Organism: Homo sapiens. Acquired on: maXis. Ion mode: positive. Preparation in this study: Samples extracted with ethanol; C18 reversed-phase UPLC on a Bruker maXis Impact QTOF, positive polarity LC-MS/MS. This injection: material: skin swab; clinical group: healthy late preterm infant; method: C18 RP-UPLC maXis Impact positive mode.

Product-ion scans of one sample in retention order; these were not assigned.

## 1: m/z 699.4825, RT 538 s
# ProductMz I(rel)
117.0930 14
157.1012 7
175.1352 13
186.1258 9
311.2970 8
447.3010 16
505.3443 8
507.3631 8
563.3737 16
621.4262 8
679.4746 10
699.4847 999

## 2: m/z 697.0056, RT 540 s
# ProductMz I(rel)
117.0921 433
175.1342 873
186.1275 525
233.1776 470
337.1117 365
389.2578 723
447.2932 778
505.3525 579
563.3813 392
564.3871 355
679.4831 320
693.4853 453
694.4532 627
694.5093 338
695.4753 999

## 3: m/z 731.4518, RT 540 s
# ProductMz I(rel)
133.0869 26
337.1047 27
728.5247 23
729.4848 38
731.4525 999

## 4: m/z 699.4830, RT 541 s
# ProductMz I(rel)
117.0915 16
175.1339 14
233.1763 7
331.2144 6
337.1061 6
384.3293 5
389.2554 12
447.2969 17
448.3042 5
505.3426 15
621.4210 8
679.4595 5
696.4344 8
697.4609 7
697.5028 6
699.4818 999

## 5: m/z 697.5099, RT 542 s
# ProductMz I(rel)
59.0544 165
117.0923 310
157.1084 175
175.1358 479
186.1254 206
337.1072 236
355.2974 169
384.3326 999
389.2591 288
401.3504 500
445.2832 184
447.2977 364
505.3377 312
621.4252 256
665.6024 448
694.4719 269
695.4767 251
695.5187 200

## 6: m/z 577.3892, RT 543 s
# ProductMz I(rel)
146.9851 72
261.1170 57
269.2144 63
270.2131 35
313.2372 241
314.2367 77
337.1113 176
338.1107 67
357.2659 93
365.1379 87
375.1938 53
393.2085 86
394.2101 34
437.2329 99
574.3898 68
574.8869 63
575.4120 349
577.3919 999

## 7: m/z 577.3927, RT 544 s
# ProductMz I(rel)
235.0380 42
269.2073 61
313.2370 205
337.1087 106
349.1761 59
357.2600 82
375.1897 33
393.2080 88
419.2176 31
437.2383 57
575.4064 450
577.3912 999

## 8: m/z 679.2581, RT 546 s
# ProductMz I(rel)
108.0879 22
115.0784 22
117.0937 43
337.1080 424
338.1115 90
364.3619 42
365.1401 999
366.1425 210
367.1445 57
381.3878 182
382.3890 36
645.6370 192
646.6372 56
663.6490 22
677.4526 62

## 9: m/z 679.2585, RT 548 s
# ProductMz I(rel)
100.1136 20
115.0774 22
117.0915 23
337.1072 441
338.1108 114
364.3587 31
365.1395 999
366.1448 198
367.1414 37
381.3875 104
382.3932 22
645.6384 99
646.6337 29
677.4540 60

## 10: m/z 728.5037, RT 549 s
# ProductMz I(rel)
117.0930 15
157.1037 8
175.1344 20
389.2597 8
447.2963 10
505.3361 10
621.4147 13
679.4664 14
724.4724 15
724.9761 66
725.4919 69
725.6123 10
725.8362 64
725.9805 14
726.1756 57
726.5059 31
726.8467 13
728.5034 999

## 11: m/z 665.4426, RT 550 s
# ProductMz I(rel)
87.0451 39
99.0818 25
117.0896 35
279.0634 44
313.2356 52
323.0926 73
325.1983 25
357.2624 177
358.2729 42
365.1397 49
393.2002 25
401.2924 57
437.2321 34
577.4001 27
662.4430 47
662.9488 35
663.4717 135
665.4442 999

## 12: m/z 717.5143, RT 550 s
# ProductMz I(rel)
115.0783 205
117.0923 999
157.1048 256
157.1232 209
175.1340 609
186.1263 244
233.1761 417
313.2039 364
331.2132 369
371.2454 207
389.2533 597
447.2977 984
505.3394 796
506.3388 215
563.3835 517
564.3851 276
621.4211 544
679.4639 426

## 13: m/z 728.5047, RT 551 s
# ProductMz I(rel)
157.1064 5
175.1330 9
186.1271 5
233.1807 13
389.2572 7
447.2973 12
505.3410 12
563.3853 8
564.3769 8
621.4203 8
679.4611 10
724.9728 28
725.4948 49
725.8367 44
725.9697 8
726.1738 18
726.5016 21
728.5046 999

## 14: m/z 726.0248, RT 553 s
# ProductMz I(rel)
99.0820 139
117.0921 113
157.1015 229
175.1334 109
186.1248 147
233.1772 102
331.2125 121
337.1090 364
389.2542 247
447.2971 319
505.3383 226
563.3885 124
621.4266 230
679.4692 168
723.4058 194
723.4893 999
724.3945 160
724.4796 860

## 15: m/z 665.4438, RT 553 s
# ProductMz I(rel)
87.0455 28
279.0655 43
295.2246 27
313.2410 32
323.0986 56
325.2032 36
357.2649 140
358.2708 36
365.1407 53
375.1944 31
401.2924 46
402.2968 32
437.2280 30
662.4301 27
662.9418 29
663.4716 152
665.4445 999

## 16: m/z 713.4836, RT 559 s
# ProductMz I(rel)
108.0880 42
115.0773 74
117.0889 43
175.1341 62
311.1884 35
331.2165 31
337.1087 68
387.2385 65
389.2541 49
445.2796 45
447.2945 56
505.3430 46
677.4453 37
679.4642 38
690.9810 34
710.4723 193
711.4381 99
713.4791 999

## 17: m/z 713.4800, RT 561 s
# ProductMz I(rel)
87.0463 20
115.0774 32
117.0901 64
175.1320 49
337.1080 46
357.2600 20
387.2303 20
445.2798 28
447.2986 42
505.3376 26
561.3759 20
563.3871 26
679.4717 20
690.4703 31
710.4706 159
711.4435 60
711.4776 46
713.4799 999

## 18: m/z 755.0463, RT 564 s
# ProductMz I(rel)
117.0911 283
157.1024 183
175.1335 136
186.1256 249
331.2111 95
367.1215 89
389.2566 236
447.2964 306
448.3026 97
505.3391 341
506.3431 136
563.3819 194
621.4255 203
622.4197 119
679.4659 157
680.4753 108
737.5038 157
753.4947 999

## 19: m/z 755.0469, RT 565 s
# ProductMz I(rel)
115.0752 154
117.0922 261
157.1046 201
175.1335 223
186.1275 278
215.1440 120
313.2049 138
337.1135 104
371.2440 105
389.2551 275
445.2518 104
447.2991 268
505.3340 143
561.3635 105
563.3844 281
564.3813 106
621.4240 270
753.4979 999

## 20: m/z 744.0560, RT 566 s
# ProductMz I(rel)
115.0767 511
117.0924 999
157.1062 430
157.1234 317
175.1330 707
186.1258 349
233.1763 419
313.2019 314
389.2557 965
445.2781 310
447.2966 899
503.3234 390
505.3375 810
563.3790 847
621.4222 776
679.4655 725
737.5114 411
742.4957 304

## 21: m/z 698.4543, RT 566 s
# ProductMz I(rel)
401.3534 33
475.2910 31
675.4446 34
675.9604 53
696.5412 30
698.4555 999

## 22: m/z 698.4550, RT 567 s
# ProductMz I(rel)
87.0446 46
337.1169 69
675.4484 67
675.9466 53
698.4550 999

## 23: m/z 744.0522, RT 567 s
# ProductMz I(rel)
115.0759 593
117.0921 365
157.1043 210
175.1350 390
186.1239 261
233.1774 280
387.2371 271
389.2531 537
445.2822 313
447.2958 679
503.3219 224
505.3411 659
563.3825 460
564.3889 237
621.4277 473
679.4705 425
737.5095 372
742.4998 999

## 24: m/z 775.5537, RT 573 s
# ProductMz I(rel)
117.0911 717
157.1049 324
157.1232 231
175.1345 642
186.1244 256
233.1766 434
313.1984 240
331.2114 392
389.2549 780
390.2584 212
447.2975 999
448.2976 249
505.3354 749
563.3809 726
621.4233 607
679.4667 528
680.4683 249
737.5052 401

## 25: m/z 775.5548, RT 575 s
# ProductMz I(rel)
115.0774 301
117.0919 826
157.1048 327
157.1229 259
175.1349 680
186.1268 344
233.1773 365
313.1997 278
389.2539 807
447.2982 999
505.3402 844
506.3454 263
563.3810 802
564.3839 242
621.4213 762
679.4662 619
680.4684 247
737.5078 430

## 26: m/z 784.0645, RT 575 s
# ProductMz I(rel)
157.1049 391
157.1236 342
175.1363 415
186.1246 845
215.1503 484
233.1794 396
313.2012 369
337.1077 405
389.2576 889
447.3000 628
448.3079 359
505.3334 999
563.3837 667
621.4241 730
622.4255 327
679.4699 813
725.8305 405
737.5015 479

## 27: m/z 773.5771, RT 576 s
# ProductMz I(rel)
115.0772 469
117.0918 738
157.1054 361
157.1219 279
175.1346 560
186.1252 323
233.1758 377
313.2038 268
331.2133 379
389.2526 862
447.2963 973
448.2995 291
505.3382 999
563.3814 731
621.4231 681
679.4671 654
680.4698 278
737.5069 515

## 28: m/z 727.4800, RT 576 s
# ProductMz I(rel)
87.0465 79
157.1248 51
175.1351 35
186.1283 28
704.9745 40
724.4468 40
724.4897 96
725.4990 140
725.8336 143
727.4766 999

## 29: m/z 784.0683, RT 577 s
# ProductMz I(rel)
115.0747 265
117.0910 605
157.1052 313
157.1245 442
175.1336 559
186.1256 495
215.1453 234
233.1755 289
337.1093 372
389.2572 927
447.2974 999
505.3398 602
506.3423 357
563.3775 819
621.4235 697
622.4189 219
679.4568 467
737.5045 447

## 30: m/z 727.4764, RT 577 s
# ProductMz I(rel)
87.0445 53
175.1348 94
233.1832 50
447.3085 51
475.2962 39
505.3370 41
563.3857 34
704.4788 37
704.9730 38
724.4860 59
725.4977 179
725.8378 215
727.4764 999

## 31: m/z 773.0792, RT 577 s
# ProductMz I(rel)
99.0818 281
115.0766 447
117.0923 800
157.1250 392
175.1348 586
186.1263 484
233.1794 328
313.2000 301
331.2124 337
389.2529 822
445.2787 286
447.2970 999
505.3392 949
563.3801 705
621.4218 617
679.4681 576
737.5117 478
771.5206 353

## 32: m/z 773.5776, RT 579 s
# ProductMz I(rel)
115.0768 506
117.0920 667
157.1049 363
157.1215 312
175.1334 428
186.1252 325
233.1772 350
313.1996 244
389.2552 830
445.2791 279
447.2974 999
505.3384 763
563.3820 511
621.4245 647
679.4679 484
737.5095 423
771.5228 900
772.0234 703

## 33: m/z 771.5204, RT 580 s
# ProductMz I(rel)
115.0769 119
117.0916 211
157.1045 92
175.1317 149
186.1270 98
233.1760 93
313.1996 83
387.2386 68
389.2544 191
445.2836 115
447.2952 223
448.3004 92
505.3390 273
563.3839 156
621.4211 103
679.4639 118
737.5103 86
771.5248 999

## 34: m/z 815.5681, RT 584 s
# ProductMz I(rel)
117.0927 23
233.1796 13
337.1103 25
389.2530 19
447.2974 11
505.3412 19
563.3781 10
621.4273 19
679.4763 16
727.9849 12
737.5077 11
795.5490 16
815.5654 999

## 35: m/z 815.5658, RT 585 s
# ProductMz I(rel)
117.0946 13
157.1054 13
175.1335 8
186.1258 12
215.1470 8
331.2182 8
337.1088 7
389.2540 11
447.2944 18
505.3411 12
506.3372 8
563.3761 21
564.3881 9
621.4199 16
679.4497 8
737.5093 10
795.5545 10
815.5652 999

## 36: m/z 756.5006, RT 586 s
# ProductMz I(rel)
337.1120 48
445.2418 37
533.3470 38
679.4448 37
753.4626 40
753.5005 45
756.4988 999

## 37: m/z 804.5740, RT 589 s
# ProductMz I(rel)
115.0769 424
117.0924 679
157.1046 286
157.1232 408
175.1345 654
186.1256 299
313.2018 235
331.2110 326
389.2543 665
447.2957 931
505.3373 999
563.3807 914
564.3853 260
621.4230 727
622.4250 306
679.4606 509
737.5037 423
795.5460 482

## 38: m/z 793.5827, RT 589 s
# ProductMz I(rel)
59.0523 108
87.0454 298
99.0827 262
101.0973 106
108.0871 999
115.0767 556
117.0919 995
137.1075 485
157.1240 490
166.1291 148
175.1343 913
176.1382 107
204.1550 114
233.1759 426
291.2166 147
309.2292 111
367.2704 135
425.3140 114

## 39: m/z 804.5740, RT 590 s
# ProductMz I(rel)
115.0765 379
117.0922 740
157.1045 337
157.1223 292
175.1343 538
186.1256 332
233.1759 317
331.2139 258
389.2526 737
447.2961 963
505.3379 999
563.3809 806
621.4235 516
622.4231 256
679.4634 481
737.5068 482
795.5485 342
801.0428 400

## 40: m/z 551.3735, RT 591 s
# ProductMz I(rel)
203.0947 75
357.2064 42
551.3724 999

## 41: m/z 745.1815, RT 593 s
# ProductMz I(rel)
87.0462 85
175.1341 53
337.1170 116
380.2499 51
380.7543 79
438.3001 50
467.3140 65
563.3895 58
745.1821 999

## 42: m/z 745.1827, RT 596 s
# ProductMz I(rel)
337.1010 70
447.2931 92
745.1791 999

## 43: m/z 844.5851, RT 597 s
# ProductMz I(rel)
157.1032 12
175.1362 14
186.1294 11
233.1762 19
244.1647 22
337.1002 17
389.2554 12
447.3002 20
563.3784 17
621.4112 11
679.4686 12
795.5473 12
844.5865 999

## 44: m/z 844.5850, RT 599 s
# ProductMz I(rel)
117.0939 20
175.1344 11
186.1206 12
313.1962 7
387.2291 8
389.2554 16
447.2953 14
505.3346 22
563.3778 19
564.3898 8
621.4255 20
679.4649 14
680.4694 14
737.5072 13
795.5536 7
844.5864 999

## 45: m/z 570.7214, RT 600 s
# ProductMz I(rel)
154.0588 19
174.0709 63
175.0746 25
203.0937 25
204.0896 31
209.0338 38
247.0501 20
249.0687 21
261.1357 21
423.1887 15
438.2853 15
481.2314 16
505.3407 29
568.7219 17
570.7217 999

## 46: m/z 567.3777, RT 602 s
# ProductMz I(rel)
155.0777 281
174.0715 819
203.0950 699
232.1157 462
249.0619 219
262.1402 180
281.2910 192
282.2817 999
307.1057 227
309.1058 206
309.3252 264
310.3154 580
311.3138 184
380.7475 188
409.2587 206
447.3003 316
505.3376 178
539.2578 186

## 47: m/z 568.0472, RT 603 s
# ProductMz I(rel)
174.0722 488
203.0956 328
204.0849 309
232.1181 503
249.0661 530
261.1370 408
282.2809 953
299.3074 587
310.3120 999
311.3174 553
447.2988 511

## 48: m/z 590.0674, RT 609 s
# ProductMz I(rel)
115.0754 29
117.0939 22
203.0937 30
232.1190 35
233.1140 34
447.2974 31
587.5591 26
590.0692 999

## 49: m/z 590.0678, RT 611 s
# ProductMz I(rel)
115.0791 9
117.0917 17
174.0713 22
175.0709 17
203.0953 19
232.1168 23
249.0634 10
261.1388 20
290.1587 11
307.1092 11
365.1567 9
389.2542 16
423.1958 10
447.2940 19
505.3398 11
563.3862 12
564.3907 10
590.0685 999

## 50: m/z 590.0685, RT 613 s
# ProductMz I(rel)
155.0796 12
174.0710 34
175.0678 18
203.0919 14
204.0911 9
232.1127 15
233.1147 18
233.1736 9
249.0679 20
261.1360 15
365.1506 14
389.2546 12
409.2711 12
447.2908 19
505.3396 16
539.2762 17
563.3837 18
590.0682 999

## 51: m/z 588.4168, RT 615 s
# ProductMz I(rel)
99.0844 178
117.0875 183
174.0726 673
175.1321 222
203.0917 777
232.1142 594
249.0562 215
251.0653 204
261.1386 254
365.1480 213
409.2712 319
438.2843 252
447.2991 215
505.3366 220
539.2733 224
558.0186 999
586.0576 412

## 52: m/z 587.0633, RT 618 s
# ProductMz I(rel)
117.0915 372
157.1251 170
175.1327 273
204.0981 118
232.1160 148
233.1142 166
249.0657 144
307.1108 142
389.2537 107
410.2739 107
438.2994 106
476.0037 125
505.3407 120
539.2754 160
558.0186 999

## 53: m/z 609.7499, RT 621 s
# ProductMz I(rel)
174.0737 15
262.1331 19
380.2482 28
389.2575 19
409.2675 16
438.2833 36
447.3022 23
505.3366 20
563.3715 16
609.7502 999

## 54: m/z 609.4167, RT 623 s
# ProductMz I(rel)
117.0912 18
157.1042 11
174.0735 24
203.0981 12
232.1163 12
233.1124 13
249.0612 10
307.1079 17
371.2430 10
389.2578 20
409.2722 13
438.2857 17
447.2966 25
467.3151 15
505.3382 14
539.2778 9
563.3786 19
609.4149 999

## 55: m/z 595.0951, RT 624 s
# ProductMz I(rel)
87.0447 280
99.0832 390
108.0871 999
115.0769 340
117.0916 576
137.1076 244
157.1230 402
166.1305 145
175.1355 412
195.1494 250
233.1760 260
371.2441 160
389.2545 451
429.2845 144
447.2955 657
448.2945 124
505.3400 379
563.3835 407

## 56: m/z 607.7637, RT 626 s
# ProductMz I(rel)
99.0815 367
155.0815 508
174.0736 999
175.0743 352
175.1338 394
203.0925 774
232.1144 803
233.1106 454
249.0632 459
307.1070 330
328.1848 307
389.2529 543
409.2706 501
438.2925 436
447.2966 912
505.3403 488
525.3641 332
563.3834 625

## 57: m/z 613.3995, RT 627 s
# ProductMz I(rel)
307.1048 20
389.2570 24
609.4080 50
609.7502 459
610.0845 999
610.4168 568
610.7549 206
611.0864 44
611.4083 22

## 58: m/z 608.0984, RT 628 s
# ProductMz I(rel)
117.0919 439
155.0775 557
174.0735 460
183.0775 483
203.0931 999
204.0927 465
232.1141 701
233.1122 498
249.0619 537
261.1344 524
351.2258 462
380.2495 526
389.2511 783
409.2709 639
447.2950 832
505.3398 642
539.2781 444
541.2744 393

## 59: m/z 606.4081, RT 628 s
# ProductMz I(rel)
117.0922 743
155.0810 423
174.0733 482
232.1131 474
313.2003 449
331.2094 491
380.7526 542
389.2538 650
409.2764 778
438.2865 695
438.7886 542
447.2967 999
448.2968 454
467.3113 551
467.8172 670
505.3350 835
506.3477 465
563.3795 908

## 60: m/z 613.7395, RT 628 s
# ProductMz I(rel)
209.0314 65
249.0668 54
307.1034 50
505.3324 38
597.3109 47
609.4077 44
609.7507 155
610.0845 736
610.4184 999
610.5010 37
610.7524 435
611.0889 92
611.3874 57
611.4376 61
611.8941 51

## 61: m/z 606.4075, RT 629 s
# ProductMz I(rel)
117.0921 946
174.0720 572
175.0694 441
203.0891 579
204.0931 633
232.1169 999
249.0672 633
307.1085 398
313.1979 547
351.2183 451
380.2503 619
389.2531 935
438.2885 846
439.2839 412
447.2945 661
467.3125 409
467.8149 444
563.3829 661

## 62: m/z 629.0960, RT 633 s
# ProductMz I(rel)
286.8865 27
342.7315 23
351.2231 30
380.2475 26
380.7496 24
389.2529 39
409.2597 25
447.2943 31
467.3094 30
505.3222 25
621.4186 40
629.0965 999

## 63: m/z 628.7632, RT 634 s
# ProductMz I(rel)
174.0725 32
175.1343 13
203.0983 26
232.1148 14
249.0676 18
290.1582 13
389.2558 25
409.2687 27
438.2830 12
445.2801 12
447.2705 12
447.2958 19
467.3062 29
505.3354 24
525.3575 17
563.3862 16
621.4213 26
628.7605 999

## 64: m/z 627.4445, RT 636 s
# ProductMz I(rel)
117.0938 58
155.0805 86
174.0716 78
175.1331 74
204.0923 56
389.2516 90
409.2690 55
438.2915 87
438.7902 54
447.2953 83
496.3327 75
505.3394 74
525.3533 101
542.0132 102
563.3793 61
621.4238 70
624.0369 999
625.0410 127

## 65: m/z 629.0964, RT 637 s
# ProductMz I(rel)
117.0930 9
155.0795 14
174.0717 14
389.2549 25
409.2656 20
438.2893 15
438.7921 11
447.2984 25
467.3130 16
496.3327 11
496.8324 13
505.3409 26
506.3428 10
525.3521 13
554.3758 11
563.3835 14
621.4210 28
629.0961 999

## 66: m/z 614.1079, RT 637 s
# ProductMz I(rel)
87.0455 320
99.0830 174
108.0861 999
115.0765 352
117.0917 690
137.1075 410
157.1220 317
166.1297 311
175.1343 426
186.1263 146
195.1494 166
233.1778 175
331.2082 184
389.2544 368
447.2945 492
505.3403 339
563.3768 238
564.3843 119

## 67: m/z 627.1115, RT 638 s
# ProductMz I(rel)
117.0923 93
175.1329 82
203.0937 84
232.1102 74
351.2274 79
389.2535 109
409.2700 84
438.2913 104
447.2945 117
467.3138 99
496.3279 71
505.3385 134
542.0092 80
563.3793 74
621.4130 70
623.0346 88
624.0367 999
625.0416 127

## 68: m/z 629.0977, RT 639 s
# ProductMz I(rel)
117.0919 15
174.0736 12
175.1341 10
203.0936 10
351.2296 11
380.2486 14
389.2515 18
409.2667 12
409.7699 16
438.7914 13
447.2962 29
448.3023 9
467.3114 16
467.8124 10
505.3367 18
563.3806 18
621.4276 14
629.0967 999

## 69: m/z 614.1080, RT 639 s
# ProductMz I(rel)
87.0459 376
99.0804 372
108.0872 999
115.0765 372
117.0915 817
137.1067 586
157.1229 569
166.1279 325
175.1336 706
233.1761 285
331.2088 230
389.2500 382
429.2879 162
447.2968 663
448.2996 181
505.3378 545
563.3784 346
564.3911 152

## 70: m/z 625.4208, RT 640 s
# ProductMz I(rel)
393.9733 29
455.9904 21
475.9969 24
477.9906 46
540.0089 119
541.0106 21
558.0192 40
622.0324 999
623.0348 241

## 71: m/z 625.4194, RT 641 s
# ProductMz I(rel)
393.9749 23
475.9958 21
477.9916 40
540.0082 112
558.0180 35
622.0317 999
623.0344 236

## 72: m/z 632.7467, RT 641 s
# ProductMz I(rel)
286.8845 24
288.8833 30
628.7626 53
629.0951 623
629.4307 999
629.5902 23
629.7651 688
630.0990 207
630.4360 69

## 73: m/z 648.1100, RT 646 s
# ProductMz I(rel)
203.0881 35
232.1117 45
337.0614 45
337.1059 542
338.1081 106
389.2462 42
408.2758 34
409.2797 36
409.7721 52
447.2946 45
505.3354 65
563.3830 56
648.1100 999

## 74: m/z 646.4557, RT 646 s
# ProductMz I(rel)
174.0744 277
232.1125 286
261.1384 374
337.1053 999
389.2505 253
438.2864 249
447.2967 264
563.3772 189
